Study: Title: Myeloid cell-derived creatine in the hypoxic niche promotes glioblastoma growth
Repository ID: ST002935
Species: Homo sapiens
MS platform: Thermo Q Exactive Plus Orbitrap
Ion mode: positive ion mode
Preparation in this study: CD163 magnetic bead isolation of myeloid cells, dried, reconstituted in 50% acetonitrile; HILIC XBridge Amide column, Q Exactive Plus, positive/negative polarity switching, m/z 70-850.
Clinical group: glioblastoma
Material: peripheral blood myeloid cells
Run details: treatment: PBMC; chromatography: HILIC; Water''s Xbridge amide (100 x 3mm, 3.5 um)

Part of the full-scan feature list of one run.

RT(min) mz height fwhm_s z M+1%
13.73 324.0061 2.1e4 24 - -
13.73 435.8737 1.9e4 28 - -
13.73 183.1240 1.6e4 107 - -
13.73 240.1524 1.1e4 16 - -
13.76 404.0252 6.8e4 28 - -
13.76 277.9591 2.3e4 40 - -
13.76 457.3032 1.5e4 16 - -
13.80 140.0706 1.9e4 56 - -
13.80 189.1232 1.9e4 99 - -
13.80 161.9927 1.8e4 54 - -
13.80 214.1801 1.5e4 10 - -
13.80 272.2334 1.2e4 34 - -
13.83 315.9148 4.1e4 42 - -
13.83 397.9180 3.1e4 40 - -
13.83 276.2170 1.9e4 177 - -
13.83 306.2637 1.4e4 36 - -
13.83 138.9383 1.4e4 73 - -
13.83 126.0912 1.3e4 16 - -
13.87 525.0296 1.4e5 22 1 14
13.87 545.9592 8.4e4 24 - -
13.87 185.9902 3.7e4 42 - -
13.87 419.9000 2.6e4 32 - -
13.87 153.0659 2.0e4 77 - -
13.87 202.1074 1.9e4 135 - -
13.87 132.0848 1.7e4 71 - -
13.87 200.2372 1.4e4 77 - -
13.87 230.2115 1.3e4 30 - -
13.87 225.0010 1.2e4 24 - -
13.90 649.0214 2.4e4 18 - -
13.90 301.1869 2.3e4 107 - -
13.90 132.0768 2.2e4 28 - -
13.90 405.2099 1.7e4 89 - -
13.90 354.8662 1.5e4 26 - -
13.90 258.2792 1.3e4 28 - -
13.90 102.0743 1.3e4 20 - -
13.90 105.0740 1.1e4 20 - -
13.90 83.0402 9.4e3 16 - -
13.93 444.0314 1.4e5 24 1 14
13.93 529.9855 8.9e4 26 - -
13.93 605.9792 2.8e4 24 - -
